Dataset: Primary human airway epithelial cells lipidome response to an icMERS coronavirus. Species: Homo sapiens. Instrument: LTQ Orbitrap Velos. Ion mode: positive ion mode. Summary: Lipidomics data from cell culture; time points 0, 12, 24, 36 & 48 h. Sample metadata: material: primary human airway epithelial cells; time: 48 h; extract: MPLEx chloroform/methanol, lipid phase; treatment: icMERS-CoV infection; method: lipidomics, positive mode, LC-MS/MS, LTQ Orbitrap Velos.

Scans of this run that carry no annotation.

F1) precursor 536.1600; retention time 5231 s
trace [up to 5%] | 358.842 434.858
minor [5 to 25%] | 167.054 221.083 223.062 239.093 320.918 341.015 344.974 359.026 417.854 451.859 503.104
major [25 to 60%] | 149.044 281.049 415.034 476.867
dominant [over 60%] | 299.060

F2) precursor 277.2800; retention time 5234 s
trace [up to 5%] | 203.149 217.223 235.247
minor [5 to 25%] | 146.814 259.203
major [25 to 60%] | 132.110
dominant [over 60%] | 146.121

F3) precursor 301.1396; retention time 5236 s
minor [5 to 25%] | 110.130 120.966 171.014 175.122 181.115 199.154 202.974 214.241 222.199 241.208 242.188 255.197 259.297 267.208 273.324
major [25 to 60%] | 240.270 257.255
dominant [over 60%] | 283.236

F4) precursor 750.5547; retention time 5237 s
trace [up to 5%] | 364.435 459.336 484.514 625.539 627.700 690.486 693.239 708.518
minor [5 to 25%] | 361.365 386.749 390.335 412.319 626.711 652.652 691.530 733.541
major [25 to 60%] | 732.663
dominant [over 60%] | 707.576

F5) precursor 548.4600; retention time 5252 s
minor [5 to 25%] | 306.149 430.379 444.435 463.238 464.242 471.280 486.313 490.257 491.373 503.389 504.436 532.088 540.029
major [25 to 60%] | 475.431 488.222 489.210
dominant [over 60%] | 530.494 531.396

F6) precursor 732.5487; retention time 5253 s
trace [up to 5%] | 393.410 647.266 648.007 674.022 697.324
minor [5 to 25%] | 547.499 591.691 671.913 672.913 713.926 714.775
major [25 to 60%] | 715.679
dominant [over 60%] | 184.004

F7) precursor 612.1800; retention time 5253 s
minor [5 to 25%] | 149.044 221.083 223.079 239.094 281.050 283.046 283.261 285.008 287.005 299.060 300.061 301.057 402.980 417.032 420.990
major [25 to 60%] | 356.068
dominant [over 60%] | 355.068 357.065

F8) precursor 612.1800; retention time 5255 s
trace [up to 5%] | 221.125 373.128 527.118
minor [5 to 25%] | 283.227 552.206 579.315 593.600 594.609 595.430
major [25 to 60%] | 355.092 356.109
dominant [over 60%] | 357.088

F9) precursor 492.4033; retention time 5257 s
minor [5 to 25%] | 388.308 391.349 407.267 418.320 431.760 433.191 434.277 446.336 448.382 449.715 451.191 457.223 462.382 483.742
major [25 to 60%] | 432.398 475.426
dominant [over 60%] | 447.413 474.362

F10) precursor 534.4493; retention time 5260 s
minor [5 to 25%] | 385.298 402.188 418.376 430.320 433.820 449.350 461.338 489.674 490.561 492.008 504.100 518.443
major [25 to 60%] | 416.063 474.270 475.973
dominant [over 60%] | 474.935 516.443 517.489

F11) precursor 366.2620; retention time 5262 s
minor [5 to 25%] | 142.094 239.253 278.299 281.249 282.053 291.291 292.176 307.266 308.271 309.329 320.262 324.218 330.324 331.401 337.125
major [25 to 60%] | 306.333 349.273
dominant [over 60%] | 348.379

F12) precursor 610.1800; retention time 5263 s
minor [5 to 25%] | 149.044 167.055 239.093 281.049 296.329 297.333 344.974 352.391 353.395 400.982 415.033 418.992 592.664
major [25 to 60%] | 221.083 285.008 299.060 591.660
dominant [over 60%] | 355.068

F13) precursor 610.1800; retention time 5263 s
trace [up to 5%] | 221.182 577.149
minor [5 to 25%] | 281.068 371.162 591.797 592.929
dominant [over 60%] | 355.122

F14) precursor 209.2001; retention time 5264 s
trace [up to 5%] | 123.076 173.188
minor [5 to 25%] | 135.103 163.124 192.213
major [25 to 60%] | 149.028 166.964
dominant [over 60%] | 191.071

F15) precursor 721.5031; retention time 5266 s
minor [5 to 25%] | 469.250 531.383 606.669 636.256 675.621 677.753 685.636
major [25 to 60%] | 580.737 623.566 660.916 661.661 663.613 702.680 704.608
dominant [over 60%] | 183.998 595.414 597.620 703.664

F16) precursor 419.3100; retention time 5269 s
minor [5 to 25%] | 149.022
major [25 to 60%] | 117.069
dominant [over 60%] | 360.837

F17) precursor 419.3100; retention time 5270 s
trace [up to 5%] | 167.110 289.353 375.315 383.448
minor [5 to 25%] | 117.130 149.019 221.227 261.256 359.141 361.109 377.201 402.412 410.977
major [25 to 60%] | 127.089 293.265 297.246 401.340
dominant [over 60%] | 275.119

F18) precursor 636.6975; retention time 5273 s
trace [up to 5%] | 325.392 600.328 601.902
minor [5 to 25%] | 352.427 551.788 576.366 577.445 581.413 591.643 620.726
dominant [over 60%] | 618.759 619.683

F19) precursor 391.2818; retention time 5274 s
trace [up to 5%] | 279.962 373.441
minor [5 to 25%] | 71.083 167.015 261.241
major [25 to 60%] | 113.119
dominant [over 60%] | 148.994 279.205

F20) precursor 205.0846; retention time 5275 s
dominant [over 60%] | 121.099 149.131 149.169 174.918 200.772

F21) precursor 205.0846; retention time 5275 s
trace [up to 5%] | 95.132 135.089 164.030
minor [5 to 25%] | 177.145 188.142
major [25 to 60%] | 187.215
dominant [over 60%] | 149.046

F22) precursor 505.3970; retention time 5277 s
minor [5 to 25%] | 283.128 291.214 374.226 375.932 417.103 420.031 427.235 429.400 431.468 446.169 461.304 463.364 469.538
major [25 to 60%] | 445.238 447.288 488.405 497.067
dominant [over 60%] | 487.424

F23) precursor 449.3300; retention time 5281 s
minor [5 to 25%] | 253.121 308.282 361.323 371.313 387.709 391.279 407.237 413.324 433.191
major [25 to 60%] | 141.140 142.158 289.198 309.302 389.242 432.298
dominant [over 60%] | 290.233 291.168 431.338

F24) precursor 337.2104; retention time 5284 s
minor [5 to 25%] | 207.134 209.184 221.218 238.236 251.135 263.229 266.265 279.203 291.303 292.196 293.228 294.250 295.159 301.292 310.263 320.211
major [25 to 60%] | 277.131
dominant [over 60%] | 319.326

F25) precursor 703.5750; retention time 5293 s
trace [up to 5%] | 314.339 369.316 504.407 570.992 618.525 657.834 667.725
minor [5 to 25%] | 340.387 390.172 391.380 433.364 503.423 643.725 686.669
major [25 to 60%] | 364.286 365.320 685.613
dominant [over 60%] | 184.070

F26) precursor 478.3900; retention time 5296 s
trace [up to 5%] | 167.993 263.900 437.858
minor [5 to 25%] | 304.903 418.854
major [25 to 60%] | 322.913 360.836
dominant [over 60%] | 419.850

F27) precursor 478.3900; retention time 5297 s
minor [5 to 25%] | 335.259 359.907 360.883 363.095 371.117 392.469 420.361 433.517 435.379 436.532 443.411 447.428 462.269 469.523
major [25 to 60%] | 418.136 419.322
dominant [over 60%] | 460.266 461.306

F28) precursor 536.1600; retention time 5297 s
trace [up to 5%] | 322.912 358.842
minor [5 to 25%] | 167.054 221.083 223.062 239.093 320.917 341.016 344.974 359.026 417.854 451.859 503.104
major [25 to 60%] | 149.044 281.049 415.034 476.867
dominant [over 60%] | 299.060

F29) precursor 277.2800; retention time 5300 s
trace [up to 5%] | 220.976 235.145
major [25 to 60%] | 132.154
dominant [over 60%] | 146.183

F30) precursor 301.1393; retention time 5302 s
minor [5 to 25%] | 188.154 191.036 195.238 197.158 199.172 209.145 224.156 225.040 242.160 243.083 273.294 282.183 284.268
major [25 to 60%] | 241.189 255.196 259.180
dominant [over 60%] | 240.282 283.279

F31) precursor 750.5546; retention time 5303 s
trace [up to 5%] | 534.502 630.236 647.054 663.444 665.616 689.895 723.248
minor [5 to 25%] | 390.313 412.343 609.774 652.588 690.737 706.669 708.885 733.482
major [25 to 60%] | 626.601 732.729
dominant [over 60%] | 707.658

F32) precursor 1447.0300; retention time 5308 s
minor [5 to 25%] | 843.626 844.587 853.676 855.849 898.739 899.624 1192.472 1204.182 1272.339 1287.561 1362.443 1388.608 1402.752 1416.865
major [25 to 60%] | 854.708 1429.319
dominant [over 60%] | 871.571 872.568

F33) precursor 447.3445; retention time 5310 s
trace [up to 5%] | 149.054 429.340
minor [5 to 25%] | 85.067 99.057 431.044
major [25 to 60%] | 141.101 307.165
dominant [over 60%] | 289.067

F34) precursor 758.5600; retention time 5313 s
trace [up to 5%] | 184.810 430.147 502.248 673.261 699.674
minor [5 to 25%] | 340.976 355.148 392.340 415.084 504.209 617.696 698.673 740.820 741.877
major [25 to 60%] | 281.001 429.066 503.131
dominant [over 60%] | 183.989

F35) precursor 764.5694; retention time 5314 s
minor [5 to 25%] | 591.731 640.915 660.578 729.203 746.017 755.498 756.743
major [25 to 60%] | 283.137 579.713 605.502 623.730 679.532 704.032 705.717 721.578
dominant [over 60%] | 704.747 746.773 747.749

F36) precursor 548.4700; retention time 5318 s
minor [5 to 25%] | 418.345 447.296 463.362 470.327 487.344 489.336 490.405 503.528 504.362 505.413 506.570 512.344 539.728
major [25 to 60%] | 488.362 532.038
dominant [over 60%] | 475.577 530.502 531.383

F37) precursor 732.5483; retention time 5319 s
trace [up to 5%] | 185.001 393.276 394.418 627.451 671.764 696.877
minor [5 to 25%] | 547.318 591.606 647.470 672.487 673.624 713.914
major [25 to 60%] | 714.853 715.649
dominant [over 60%] | 184.012

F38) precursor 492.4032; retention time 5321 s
minor [5 to 25%] | 343.227 379.171 407.178 408.157 419.338 434.282 435.217 446.258 448.188 456.471 457.411 483.895 484.660
major [25 to 60%] | 432.093 433.371 475.514
dominant [over 60%] | 447.380 474.532

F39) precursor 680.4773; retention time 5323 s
minor [5 to 25%] | 327.207 437.333 519.920 552.119 560.510 562.291 574.406 602.743 606.407 620.367 621.889 622.780 635.337 645.548
major [25 to 60%] | 595.312 624.572
dominant [over 60%] | 662.482 663.457

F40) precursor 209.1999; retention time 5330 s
trace [up to 5%] | 139.162 151.156
minor [5 to 25%] | 191.848
major [25 to 60%] | 167.099
dominant [over 60%] | 149.052 191.067

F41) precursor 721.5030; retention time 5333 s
minor [5 to 25%] | 185.031 580.699 603.624 660.828 662.448 663.559 679.563 712.631
major [25 to 60%] | 184.033 595.575 597.636 606.654 623.780 636.517 661.648 702.950 704.708
dominant [over 60%] | 703.734

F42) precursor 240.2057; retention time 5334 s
trace [up to 5%] | 114.102 181.849 198.216
minor [5 to 25%] | 141.049 164.141 180.088 222.214 223.109
major [25 to 60%] | 100.102
dominant [over 60%] | 181.144

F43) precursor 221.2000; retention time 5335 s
trace [up to 5%] | 72.910 149.127 164.205 177.012 185.187
minor [5 to 25%] | 105.098 145.143 151.100 161.140 163.170 165.076 175.214 179.171 193.235 204.114
dominant [over 60%] | 203.113

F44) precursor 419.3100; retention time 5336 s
trace [up to 5%] | 91.054
minor [5 to 25%] | 117.069 149.022
dominant [over 60%] | 360.836

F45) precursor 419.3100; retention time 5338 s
trace [up to 5%] | 334.165
minor [5 to 25%] | 117.127 149.027 193.198 221.106 261.152 331.232 345.330 359.228 361.165 378.147 383.423 402.335
major [25 to 60%] | 127.058 293.175 297.188 401.332
dominant [over 60%] | 275.098

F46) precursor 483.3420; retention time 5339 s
minor [5 to 25%] | 227.066 295.129 311.031 329.202 397.433 398.223 399.230 424.193 425.370 437.442 438.389 440.262 441.443 464.391
major [25 to 60%] | 423.322 474.968
dominant [over 60%] | 465.344 466.462

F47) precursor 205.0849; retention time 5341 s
major [25 to 60%] | 179.078
dominant [over 60%] | 109.940 121.100 125.834 135.116 149.132 184.024 192.828

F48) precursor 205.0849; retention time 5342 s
trace [up to 5%] | 128.053 146.168
minor [5 to 25%] | 109.105 145.178 159.090 161.173 162.034 164.072 188.179
dominant [over 60%] | 149.150 187.219

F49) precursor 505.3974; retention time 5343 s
minor [5 to 25%] | 123.133 281.175 283.088 337.302 379.324 417.226 420.756 428.429 446.201 447.286 449.851 461.330 470.283 488.388 496.210 497.009
major [25 to 60%] | 445.236
dominant [over 60%] | 487.421

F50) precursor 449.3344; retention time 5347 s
minor [5 to 25%] | 179.141 289.137 308.361 309.237 361.384 371.226 390.027 406.291 407.208 433.237 440.299
major [25 to 60%] | 141.176 142.149 290.167 389.265 391.312
dominant [over 60%] | 291.223 431.357

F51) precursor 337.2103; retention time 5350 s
minor [5 to 25%] | 179.883 207.259 238.288 249.284 252.233 259.261 275.158 278.220 279.099 280.277 291.327 293.260 295.257 301.361 309.185 320.307
major [25 to 60%] | 277.173
dominant [over 60%] | 319.287

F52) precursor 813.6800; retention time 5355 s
trace [up to 5%] | 391.349 628.616 725.719 755.767 770.954 796.652
minor [5 to 25%] | 208.056 606.650 715.649 726.659 728.704 751.991 753.727 754.720
major [25 to 60%] | 795.804
dominant [over 60%] | 184.046

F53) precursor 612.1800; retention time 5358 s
minor [5 to 25%] | 149.044 221.083 222.083 223.079 239.093 281.049 283.046 285.008 287.004 299.060 300.061 301.056 402.980 417.032 420.990
major [25 to 60%] | 355.067 356.068
dominant [over 60%] | 357.065

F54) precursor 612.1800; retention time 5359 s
trace [up to 5%] | 281.098 372.116
minor [5 to 25%] | 221.112 283.112 373.091 552.297 579.128 593.705 594.524 595.296
major [25 to 60%] | 355.073 356.052
dominant [over 60%] | 357.079

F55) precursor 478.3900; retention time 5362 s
trace [up to 5%] | 263.899 437.858
minor [5 to 25%] | 304.902 418.853
major [25 to 60%] | 322.913 360.836
dominant [over 60%] | 419.850

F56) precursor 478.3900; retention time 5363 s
minor [5 to 25%] | 360.284 361.118 378.253 393.147 415.216 420.070 434.513 435.419 436.730 442.475 443.348 459.723 469.691
major [25 to 60%] | 418.174 419.196 433.441
dominant [over 60%] | 460.400 461.410

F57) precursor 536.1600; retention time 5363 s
trace [up to 5%] | 322.913 358.842
minor [5 to 25%] | 167.054 221.083 223.062 239.094 320.918 341.016 344.974 359.026 417.854 451.860 503.104
major [25 to 60%] | 149.044 415.034 476.868
dominant [over 60%] | 281.049 299.060

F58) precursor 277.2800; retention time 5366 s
trace [up to 5%] | 203.134 260.257
minor [5 to 25%] | 235.155 259.205
major [25 to 60%] | 132.141
dominant [over 60%] | 146.180

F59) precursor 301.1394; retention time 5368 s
minor [5 to 25%] | 109.056 139.119 156.970 164.157 191.069 215.111 225.090 232.018 241.165 242.289 243.016 245.189 255.233 257.285 263.792 284.237
major [25 to 60%] | 259.263
dominant [over 60%] | 283.279

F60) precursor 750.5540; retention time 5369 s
trace [up to 5%] | 361.365 412.343 631.842 665.418 728.094
minor [5 to 25%] | 390.334 459.330 609.723 626.586 652.661 690.185 691.291 692.522 706.680 714.740 733.626
major [25 to 60%] | 732.604
dominant [over 60%] | 707.600

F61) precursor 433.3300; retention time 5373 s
minor [5 to 25%] | 148.966 208.949 210.956 293.236 307.236 318.920 322.063 373.166 375.229 387.339
major [25 to 60%] | 127.010 141.071 275.100 289.103 415.297 416.247
dominant [over 60%] | 320.913 322.899

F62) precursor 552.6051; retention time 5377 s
minor [5 to 25%] | 297.329 492.538 496.371
major [25 to 60%] | 296.360
dominant [over 60%] | 534.703 535.660

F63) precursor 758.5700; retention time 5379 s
trace [up to 5%] | 282.155 364.322 617.745 673.582
minor [5 to 25%] | 341.116 355.198 392.391 430.164 504.286 698.576 699.739 740.094 740.875 741.858
major [25 to 60%] | 281.088 429.193 503.178
dominant [over 60%] | 184.092

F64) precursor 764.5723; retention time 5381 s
minor [5 to 25%] | 507.266 560.574 579.857 623.729 625.495 640.696 677.548 679.206 690.664 706.808 720.571 723.096 746.144
major [25 to 60%] | 704.603 705.858 747.747
dominant [over 60%] | 721.626 746.780

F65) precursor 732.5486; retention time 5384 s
trace [up to 5%] | 393.328 673.939 714.010
minor [5 to 25%] | 547.333 591.513 647.364 672.006 672.811 714.791
major [25 to 60%] | 715.698
dominant [over 60%] | 184.035

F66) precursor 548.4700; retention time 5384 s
minor [5 to 25%] | 119.017 133.978
major [25 to 60%] | 109.100 119.998 123.088 133.086 227.191 279.709 296.249 381.869 474.867
dominant [over 60%] | 548.471

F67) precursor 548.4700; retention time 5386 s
minor [5 to 25%] | 306.249 362.250 463.081 463.995 474.784 489.348 490.454 491.514 503.598 504.430 513.496 532.224 540.724
major [25 to 60%] | 488.439 540.096
dominant [over 60%] | 475.482 530.413 531.435

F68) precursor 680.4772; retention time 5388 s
minor [5 to 25%] | 379.255 506.595 575.704 576.984 592.674 595.380 596.359 621.640 622.441 623.665 624.489 637.205 644.559 645.577 664.195
major [25 to 60%] | 620.436
dominant [over 60%] | 662.507 663.457

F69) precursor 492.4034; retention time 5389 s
minor [5 to 25%] | 325.146 343.178 392.898 404.291 407.135 408.081 419.350 433.180 434.271 448.234 450.244 451.180 457.362 483.730
major [25 to 60%] | 432.156 475.393
dominant [over 60%] | 447.323 474.467

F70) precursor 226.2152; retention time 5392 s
trace [up to 5%] | 168.200
minor [5 to 25%] | 86.106 100.124 141.031 184.020 208.211 209.184
major [25 to 60%] | 166.116
dominant [over 60%] | 167.168

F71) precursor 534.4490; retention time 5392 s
minor [5 to 25%] | 288.907 296.328 300.907 304.907 306.918 317.906 318.919 320.912 322.914 347.920 360.835 416.858 433.867 475.869 493.877
major [25 to 60%] | 415.858 492.879
dominant [over 60%] | 474.869

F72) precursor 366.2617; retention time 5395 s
trace [up to 5%] | 322.249
minor [5 to 25%] | 135.048 252.858 265.134 267.335 268.313 278.304 279.162 281.054 295.304 307.338 308.313 323.241 324.364 340.146
major [25 to 60%] | 306.300 349.289
dominant [over 60%] | 348.301

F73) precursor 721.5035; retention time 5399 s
minor [5 to 25%] | 451.784 596.297 604.609 606.736 623.710 636.261 662.034 663.694 678.621 679.519 685.496 702.865 704.824
major [25 to 60%] | 184.034 595.428 597.538 661.218
dominant [over 60%] | 703.737

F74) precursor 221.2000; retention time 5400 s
trace [up to 5%] | 67.034 112.106 131.175 146.061 202.160
minor [5 to 25%] | 137.148 149.050 150.176 151.117 161.112 165.079 193.127 204.104
major [25 to 60%] | 179.119
dominant [over 60%] | 203.142

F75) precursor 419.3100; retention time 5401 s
trace [up to 5%] | 359.830 378.849
minor [5 to 25%] | 149.022
major [25 to 60%] | 117.069
dominant [over 60%] | 360.837

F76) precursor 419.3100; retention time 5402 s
trace [up to 5%] | 219.170
minor [5 to 25%] | 117.006 149.006 221.049 261.178 289.238 331.284 334.017 359.106 360.299 361.157 383.299 402.363
major [25 to 60%] | 127.037 293.237 297.131 401.312
dominant [over 60%] | 275.146
